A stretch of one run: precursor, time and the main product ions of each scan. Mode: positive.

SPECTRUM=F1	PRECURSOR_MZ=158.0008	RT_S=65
"mz","Relative intensity"
"133.979","100"
"116.933","40"
"142.984","28"
"88.954","27"
"108.993","25"
"124.975","19"
"135.940","19"
"136.973","19"
"120.924","18"
"152.948","18"
"106.962","16"
"134.940","12"
"136.168","11"

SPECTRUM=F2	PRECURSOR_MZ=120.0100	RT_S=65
"mz","Relative intensity"
"105.070","100"

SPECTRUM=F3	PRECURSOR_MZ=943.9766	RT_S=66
"mz","Relative intensity"
"155.072","100"
"847.575","85"
"746.656","73"
"742.686","71"
"836.682","69"
"749.749","67"
"745.563","60"
"321.062","10"

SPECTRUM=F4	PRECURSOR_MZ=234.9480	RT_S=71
"mz","Relative intensity"
"198.930","100"
"105.074","51"
"178.917","51"
"134.948","49"
"231.944","47"
"154.928","45"
"142.014","42"
"124.012","41"
"87.939","39"
"115.966","39"
"156.971","39"
"180.917","39"
"214.950","39"
"149.908","39"

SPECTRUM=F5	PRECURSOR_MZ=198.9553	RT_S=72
"mz","Relative intensity"
"138.950","100"
"174.970","77"
"120.953","49"
"158.970","41"
"139.952","34"
"156.968","32"
"97.982","26"
"176.984","26"
"141.068","24"
"101.952","22"
"116.978","22"
"144.964","22"
"119.961","21"
"122.947","21"

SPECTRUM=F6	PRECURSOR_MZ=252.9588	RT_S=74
"mz","Relative intensity"
"198.928","100"
"234.947","97"
"216.941","75"
"234.858","45"
"236.260","43"
"195.916","37"
"116.933","34"
"170.958","34"
"218.944","34"
"239.915","34"
"158.928","33"
"147.047","33"
"184.039","33"
"119.086","32"

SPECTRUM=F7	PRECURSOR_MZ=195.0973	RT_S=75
"mz","Relative intensity"
"138.952","100"
"156.968","97"
"120.957","69"
"158.975","57"
"49.916","43"
"174.968","40"
"177.913","40"
"118.039","38"
"123.090","37"
"138.838","33"
"166.919","33"
"175.036","13"
"172.939","12"
"128.970","5"

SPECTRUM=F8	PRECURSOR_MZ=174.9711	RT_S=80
"mz","Relative intensity"
"156.963","100"
"138.951","55"
"174.974","49"
"122.946","36"
"139.952","36"
"120.958","33"
"90.976","25"
"140.957","23"
"132.965","22"
"172.962","22"
"120.943","21"
"116.976","17"
"103.058","17"
"124.992","17"

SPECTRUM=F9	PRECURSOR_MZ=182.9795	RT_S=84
"mz","Relative intensity"
"138.968","100"
"116.969","75"
"133.984","64"
"98.960","58"
"124.971","55"
"130.981","55"
"115.966","52"
"101.968","48"
"97.970","44"
"116.928","44"
"179.091","43"
"156.974","41"
"142.893","38"
"126.969","35"

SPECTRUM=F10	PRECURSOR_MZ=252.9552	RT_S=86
"mz","Relative intensity"
"216.940","100"
"198.925","65"
"234.951","56"
"200.917","42"
"235.940","31"
"230.927","30"
"248.941","30"
"164.960","27"
"130.999","26"
"217.922","26"
"218.887","25"
"168.913","24"
"216.895","23"
"183.912","22"

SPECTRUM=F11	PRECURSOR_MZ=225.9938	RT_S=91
"mz","Relative intensity"
"138.960","100"
"156.975","58"
"184.972","44"
"166.971","40"
"68.075","40"
"100.935","38"
"115.955","38"
"180.939","36"
"219.176","34"
"122.966","32"
"160.987","32"
"150.960","31"
"130.949","29"
"207.046","29"

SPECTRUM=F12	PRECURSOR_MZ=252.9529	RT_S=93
"mz","Relative intensity"
"198.935","100"
"234.956","81"
"152.936","39"
"216.945","39"
"242.933","37"
"180.919","35"
"236.948","32"
"159.968","31"
"156.981","30"
"122.937","30"
"166.146","29"
"195.925","29"
"199.932","29"
"204.081","29"

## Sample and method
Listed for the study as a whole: Acropora, Porites
Mass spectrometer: maXis
Study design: Coral holobionts on remote reef islands were sampled along transects across the interface with competing algae or other corals. Samples A to E run from coral, through the interaction zone, into the competitor. The study tests how self versus non-self interactions change the coral metabolome.
Sample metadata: setting: Flint island; material: coral or algae tissue disc; transect sample: C; extract: 70% methanol; method: maXis qTOF positive mode
Project: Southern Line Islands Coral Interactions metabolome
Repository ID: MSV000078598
